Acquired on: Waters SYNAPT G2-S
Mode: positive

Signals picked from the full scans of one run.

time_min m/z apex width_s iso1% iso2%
6.09 163.076 2.8e3 34 - -
6.09 499.214 2.7e3 33 - -
6.09 139.112 2.7e3 41 - -
6.09 283.205 2.5e3 37 - -
6.09 489.248 2.5e3 34 - -
6.09 217.159 2.3e3 84 - -
6.09 478.263 2.2e3 29 - -
6.09 384.236 1.6e3 17 - -
6.09 461.142 9.2e2 37 - -
6.09 207.138 7.2e2 37 - -
6.15 237.148 2.6e3 42 - -
6.15 397.255 2.6e3 38 - -
6.15 187.148 2.3e3 63 - -
6.15 233.154 2.3e3 38 - -
6.15 429.172 1.9e3 21 - -
6.15 261.110 1.1e3 22 - -
6.24 145.102 3.2e3 96 - -
6.24 347.184 3.2e3 12 - -
6.24 177.127 2.8e3 34 - -
6.24 351.141 2.6e3 26 - -
6.24 479.184 2.3e3 12 - -
6.24 205.159 2.1e3 38 - -
6.24 107.086 1.9e3 84 - -
6.24 445.109 1.9e3 29 - -
6.24 175.112 1.4e3 36 - -
6.24 309.131 1.3e3 41 - -
6.24 194.118 1.3e3 21 - -
6.24 135.081 1.3e3 43 - -
6.24 149.133 1.2e3 37 - -
6.30 245.153 3.4e3 29 - -
6.30 191.106 3.1e3 34 - -
6.30 233.117 2.5e3 33 - -
6.30 325.198 2.4e3 29 - -
6.30 137.060 2.3e3 29 - -
6.30 427.193 2.2e3 67 - -
6.30 221.154 1.8e3 71 - -
6.30 351.215 1.5e3 37 - -
6.36 293.171 3.4e3 21 - -
6.36 141.018 2.9e3 29 - -
6.36 463.192 2.9e3 38 - -
6.36 319.152 2.5e3 43 - -
6.36 339.178 2.2e3 51 - -
6.36 381.189 2.1e3 30 - -
6.36 239.164 2.0e3 46 - -
6.36 409.219 1.8e3 62 - -
6.36 335.147 1.5e3 38 - -
6.36 214.986 1.3e3 55 - -
6.36 249.184 1.2e3 46 - -
6.44 129.069 3.2e3 30 - -
6.44 311.058 2.5e3 25 - -
6.44 130.051 2.1e3 42 - -
6.44 247.169 1.9e3 55 - -
6.44 274.113 1.7e3 50 - -
6.44 397.183 1.7e3 43 - -
6.44 219.138 1.4e3 71 - -
6.44 229.158 1.0e3 58 - -
6.50 227.180 2.8e3 29 - -
6.50 411.235 1.9e3 54 - -
6.50 261.147 1.5e3 75 - -
6.50 363.177 1.4e3 75 - -
6.50 307.151 1.3e3 79 - -
6.50 211.148 1.2e3 50 - -
6.50 196.976 1.1e3 55 - -
6.58 483.219 3.2e3 37 - -
6.58 511.250 2.3e3 50 - -
6.58 391.208 2.0e3 46 - -
6.58 337.162 1.8e3 50 - -
6.58 231.138 1.8e3 46 - -
6.58 213.164 1.5e3 58 - -
6.58 407.204 1.5e3 45 - -
6.58 333.168 1.3e3 50 - -
6.58 367.208 1.3e3 62 - -
6.58 377.194 1.3e3 50 - -
6.58 303.157 1.3e3 62 - -
6.58 249.148 1.2e3 62 - -
6.58 163.112 1.0e3 54 - -
6.58 389.194 1.0e3 38 - -
6.65 384.274 3.4e3 12 - -
6.65 326.232 3.4e3 17 - -
6.65 263.163 2.4e3 46 - -
6.65 353.194 1.7e3 54 - -
6.65 335.184 1.1e3 21 - -
6.65 423.197 1.0e3 29 - -
6.73 275.161 3.4e3 21 - -
6.73 118.066 2.7e3 59 - -
6.73 147.117 2.5e3 38 - -
6.73 175.112 2.3e3 12 - -
6.73 105.070 2.1e3 79 - -
6.73 109.102 1.8e3 96 - -
6.73 291.157 1.6e3 59 - -
6.73 277.178 1.6e3 17 - -
6.73 204.087 1.4e3 63 - -
6.73 351.179 9.7e2 34 - -
6.73 251.163 9.2e2 29 - -
6.79 133.101 3.0e3 67 - -
6.79 215.105 2.9e3 46 - -
6.79 135.117 2.9e3 54 - -
6.79 465.206 2.7e3 21 - -
6.79 393.224 2.6e3 63 - -
6.79 593.326 2.5e3 29 - -
6.79 419.240 2.0e3 21 - -
6.79 309.167 1.8e3 82 - -
6.79 541.297 1.3e3 33 - -
6.79 301.181 1.3e3 41 - -
6.79 537.265 1.3e3 46 - -
6.79 203.143 1.2e3 29 - -
6.79 487.228 1.2e3 24 - -
6.79 495.220 1.2e3 29 - -
6.85 354.134 2.8e3 21 - -
6.85 189.164 2.5e3 33 - -
6.85 243.211 1.8e3 25 - -
6.85 175.148 1.8e3 87 - -
6.85 207.174 1.6e3 25 - -
6.85 539.278 1.6e3 25 - -
6.85 507.217 1.5e3 25 - -
6.85 443.223 1.3e3 46 48 -
6.85 551.246 1.3e3 25 - -
6.85 361.199 1.2e3 34 - -
6.85 469.204 1.1e3 21 - -
6.85 289.180 9.4e2 44 - -
6.85 417.224 8.4e2 29 - -
6.85 493.240 7.5e2 41 - -
6.93 533.234 3.4e3 17 - -
6.93 455.224 2.3e3 17 - -
6.93 344.188 1.8e3 54 - -
6.93 377.229 1.8e3 38 - -
6.93 465.246 1.7e3 24 - -
6.93 335.220 1.1e3 25 - -
6.93 373.198 9.6e2 61 - -
6.99 163.148 2.9e3 17 - -
6.99 199.148 2.9e3 22 - -
6.99 215.179 2.8e3 17 - -
6.99 413.265 2.4e3 103 - -
6.99 563.281 2.4e3 20 - -
6.99 173.133 2.2e3 71 - -
6.99 379.208 2.1e3 32 - -
6.99 523.249 2.0e3 33 - -
6.99 265.142 1.6e3 20 - -
6.99 467.222 1.4e3 37 - -
6.99 263.200 1.1e3 25 - -
6.99 207.137 1.0e3 20 - -
6.99 319.226 8.0e2 42 - -
7.07 405.262 6.3e2 29 - -
7.07 277.216 5.8e2 20 - -
7.13 321.257 3.2e3 25 - -
7.13 359.183 4.0e2 15 - -
7.13 315.194 3.6e2 24 - -
7.21 493.275 3.1e3 28 - -
7.21 491.261 2.4e3 17 - -
7.21 481.204 2.1e3 108 - -
7.21 140.069 1.3e3 125 - -
7.21 165.070 7.8e2 24 - -
7.21 479.263 7.6e2 32 - -
7.21 481.239 7.1e2 25 - -
7.21 395.205 6.7e2 20 - -
7.21 481.277 5.3e2 20 - -
7.21 275.200 3.5e2 33 - -
7.27 152.063 3.1e3 20 - -
7.27 115.055 2.4e3 17 - -
7.27 383.167 2.0e3 17 - -
7.27 439.230 1.9e3 46 - -
7.27 485.267 1.2e3 20 - -
7.27 117.960 1.0e3 113 - -
7.27 315.170 9.1e2 25 - -
7.27 305.247 5.7e2 20 - -
7.27 455.260 5.3e2 24 - -
7.27 287.100 4.2e2 37 - -
7.33 469.239 1.6e3 41 - -
7.33 495.256 1.0e3 15 - -
7.33 335.184 7.8e2 15 - -
7.33 126.960 7.8e2 96 - -
7.41 419.202 3.0e3 17 - -
7.41 507.253 7.1e2 17 - -
7.46 405.224 1.9e3 24 - -
7.46 100.511 5.4e2 117 - -
7.46 156.891 4.8e2 65 - -
7.46 102.955 4.6e2 101 - -
7.46 144.993 3.0e2 48 - -
7.54 350.254 2.7e3 32 23 -
7.54 559.250 1.7e3 16 - -
7.54 228.269 1.4e3 16 - -
7.54 293.209 1.0e3 20 - -
7.54 537.303 7.6e2 20 - -
7.54 494.280 7.4e2 16 - -
7.54 197.917 5.6e2 45 - -
7.60 299.183 8.6e2 28 - -
7.60 277.177 5.8e2 20 - -
7.60 132.054 5.0e2 25 - -
7.60 226.158 3.1e2 15 - -
7.68 115.965 2.2e3 117 - -
7.68 301.156 1.9e3 36 - -
7.68 140.996 4.2e2 48 - -
7.68 110.009 2.3e2 36 - -
7.74 421.218 2.4e3 16 - -
7.74 443.203 7.9e2 12 - -
7.74 220.934 3.9e2 28 - -
7.74 143.959 2.9e2 73 - -
7.74 379.244 2.7e2 32 - -
7.74 130.050 2.3e2 25 - -
7.80 371.161 6.6e2 40 - -
7.80 214.917 2.5e2 33 - -
7.88 337.196 4.1e2 13 - -
7.88 447.350 3.7e2 40 - -
7.88 488.278 3.6e2 28 - -
7.88 489.284 2.6e2 31 - -
7.93 165.991 5.4e2 98 - -
7.93 288.921 4.8e2 56 - -
7.93 286.309 4.8e2 25 - -
7.93 510.260 4.6e2 31 - -
7.93 385.291 3.1e2 25 - -
7.93 245.148 2.5e2 28 - -
7.93 333.206 2.4e2 56 - -
7.93 125.972 1.9e2 40 - -
8.01 100.957 2.3e3 151 - -
8.01 112.967 4.9e2 85 - -
8.01 143.982 3.7e2 77 - -
8.01 271.168 3.1e2 53 - -
8.01 429.239 1.7e2 25 - -
8.07 229.086 2.4e3 20 - -
8.07 259.167 1.4e3 16 - -
8.07 351.214 1.4e3 20 - -
8.07 436.345 1.0e3 31 - -
8.07 299.183 6.4e2 16 - -
8.07 268.299 4.8e2 31 - -
8.07 466.296 3.7e2 31 - -
8.07 311.124 3.4e2 56 - -
8.07 251.163 2.9e2 51 - -
8.07 279.160 2.1e2 40 - -
8.15 149.083 1.6e2 36 - -
8.21 141.984 1.7e3 125 - -
8.21 124.965 1.3e3 113 - -
8.21 249.182 1.0e3 20 - -
8.21 325.197 9.7e2 20 - -
8.21 221.152 2.5e2 33 - -
8.21 135.970 2.2e2 48 - -
8.21 119.958 1.9e2 69 - -
8.21 125.091 1.9e2 28 - -
8.26 321.204 9.5e2 36 - -
8.26 315.193 5.8e2 48 - -
8.26 185.888 1.7e2 25 - -
8.34 445.312 2.0e3 33 - -
8.34 243.135 1.1e3 21 - -
8.34 235.169 6.9e2 25 - -
8.34 329.209 5.7e2 32 - -
8.34 447.347 3.4e2 35 - -
8.34 365.228 3.3e2 48 - -
8.34 156.043 3.1e2 68 - -
8.34 295.188 2.7e2 16 - -
8.34 295.153 2.5e2 33 - -
8.40 291.193 5.1e2 43 - -
8.40 278.902 3.1e2 53 - -
8.40 242.847 2.9e2 44 - -
8.48 263.198 1.3e3 20 - -
8.48 634.874 6.3e2 28 - -
8.48 826.685 3.2e2 28 - -
8.48 255.123 1.7e2 25 - -
8.48 355.285 1.6e2 28 - -
8.54 309.205 3.5e2 36 - -
8.54 379.244 3.1e2 20 - -
8.54 121.040 2.5e2 21 - -
8.54 221.115 2.3e2 56 - -
8.62 313.234 2.5e3 20 - -
8.62 385.178 1.2e3 41 - -
8.62 133.064 1.1e3 118 - -
8.62 215.889 5.0e2 88 - -
8.62 447.849 2.1e2 48 - -
8.68 279.193 3.0e3 28 - -
8.68 317.209 1.8e3 25 - -
8.68 517.334 1.6e3 25 - -
8.68 561.360 9.8e2 17 - -
8.68 508.382 5.7e2 28 - -
8.68 551.319 5.5e2 28 - -
8.68 498.900 4.2e2 77 - -
8.68 213.113 3.4e2 28 - -
8.68 306.894 2.8e2 37 - -
8.73 149.024 2.1e3 15 - -
8.73 277.213 2.0e3 15 - -
8.73 478.279 5.2e2 33 - -
8.73 295.166 4.3e2 25 - -
8.73 221.164 3.5e2 24 - -
8.73 305.207 3.0e2 33 - -
8.73 167.987 2.7e2 78 - -
8.81 550.430 1.3e3 28 - -
8.81 639.378 1.0e3 15 - -
8.81 847.761 8.2e2 25 - -
8.81 561.394 6.2e2 48 - -
8.81 216.924 5.0e2 37 - -
8.81 456.839 4.2e2 45 - -
8.81 346.788 4.0e2 65 - -
8.81 300.884 3.6e2 65 - -
8.81 322.867 3.5e2 25 - -
8.81 255.119 3.1e2 32 - -
8.81 235.166 2.5e2 56 - -
8.87 482.812 2.3e3 12 - -
8.87 504.827 2.1e3 12 - -
8.87 349.235 1.4e3 21 - -
8.87 526.838 1.3e3 12 - -
8.87 319.223 5.7e2 40 - -
8.87 371.276 4.7e2 28 - -
8.95 283.224 3.2e3 17 - -
8.95 766.528 2.2e3 13 - -
8.95 327.250 1.3e3 21 - -
8.95 345.238 1.1e3 24 - -
8.95 321.240 7.2e2 48 - -
8.95 128.955 3.7e2 78 - -
8.95 174.090 3.4e2 85 - -
8.95 119.088 2.2e2 37 - -
8.95 231.143 1.8e2 41 - -
9.01 184.889 2.6e3 72 - -
9.01 291.230 1.4e3 37 - -
9.01 430.914 1.0e3 61 - -
9.01 220.112 5.7e2 132 - -
9.01 838.836 3.2e2 37 - -
9.01 310.834 3.0e2 53 - -
9.01 216.125 2.5e2 20 - -
9.09 226.952 2.5e3 61 - -
9.09 363.250 2.4e3 15 17 -
9.09 619.436 1.3e3 17 - -
9.09 362.926 1.2e3 48 - -
9.09 800.673 1.2e3 24 - -
9.09 430.910 9.8e2 40 - -
9.09 399.213 8.7e2 25 - -
9.09 252.876 8.4e2 48 - -
9.09 388.851 4.3e2 61 - -
9.09 185.889 3.7e2 57 - -
9.09 325.197 3.4e2 36 - -
9.09 414.268 3.3e2 164 - -
9.09 352.896 3.0e2 53 - -
9.09 106.951 2.5e2 40 - -
9.15 320.863 8.9e2 52 - -
9.15 830.726 6.4e2 53 - -
9.15 663.461 4.9e2 24 - -
9.15 566.889 4.8e2 37 - -
9.15 242.925 4.6e2 48 - -
9.15 177.113 4.3e2 184 - -
9.15 242.849 3.4e2 57 - -
9.15 338.343 3.0e2 45 - -
9.15 137.072 2.9e2 104 - -
9.21 649.447 3.2e3 28 - -
9.21 228.232 2.5e3 32 - -
9.21 305.245 1.2e3 20 - -
9.21 549.487 8.1e2 95 - -
9.21 677.478 7.4e2 15 - -
9.21 511.334 6.8e2 15 - -
9.21 307.225 6.5e2 37 - -
9.21 489.823 5.7e2 17 - -
9.21 444.336 5.0e2 28 - -
9.21 378.901 4.8e2 15 - -
9.21 828.704 3.7e2 71 - -
9.21 592.813 3.6e2 53 - -
9.21 381.260 3.4e2 20 - -
9.21 788.686 3.1e2 41 - -
9.21 702.860 2.6e2 40 - -
9.29 374.302 2.7e3 16 - -
9.29 573.487 2.3e3 115 41 -
9.29 517.370 2.1e3 13 - -
9.29 829.725 1.9e3 41 49 -
9.29 151.097 1.3e3 16 - -
9.29 195.123 8.5e2 25 - -
9.29 523.471 7.0e2 37 - -
9.29 216.922 5.1e2 52 - -
9.29 580.423 4.5e2 33 - -
9.29 193.132 4.0e2 161 - -
9.29 250.178 3.8e2 91 - -
9.29 258.279 3.8e2 147 - -
9.29 634.458 3.1e2 28 - -
9.29 326.378 2.7e2 64 - -
9.29 224.029 2.7e2 76 - -
9.29 122.071 2.2e2 48 - -
9.35 158.964 1.5e3 68 - -
9.35 841.667 1.4e3 61 66 21
9.35 622.471 1.1e3 23 34 -
9.35 815.654 1.0e3 56 43 -
9.35 166.084 9.7e2 92 - -
9.35 773.662 7.3e2 49 - -
9.35 333.276 5.6e2 23 - -
9.35 259.115 5.0e2 25 - -
9.35 251.047 4.3e2 23 - -
9.35 145.105 4.2e2 84 - -
9.35 221.114 3.3e2 35 - -
9.35 263.162 3.2e2 28 - -
9.35 290.076 2.9e2 97 - -
9.35 284.331 2.8e2 48 - -
9.35 338.109 2.3e2 40 - -
9.42 171.150 1.6e3 314 - -
9.42 301.075 1.2e3 100 - -
9.42 827.699 1.2e3 95 - -
9.42 114.067 1.1e3 112 - -
9.42 501.375 6.4e2 16 - -
9.42 664.514 5.7e2 40 - -
9.42 215.089 5.6e2 87 - -
9.42 226.159 5.5e2 76 - -
9.42 200.863 4.0e2 63 - -
9.42 375.213 4.0e2 59 - -
9.42 114.092 4.0e2 28 - -
9.42 329.157 2.8e2 28 - -
9.48 443.334 1.6e3 31 - -
9.48 399.307 1.6e3 31 - -
9.48 427.246 1.4e3 20 - -
9.48 199.181 1.1e3 286 - -
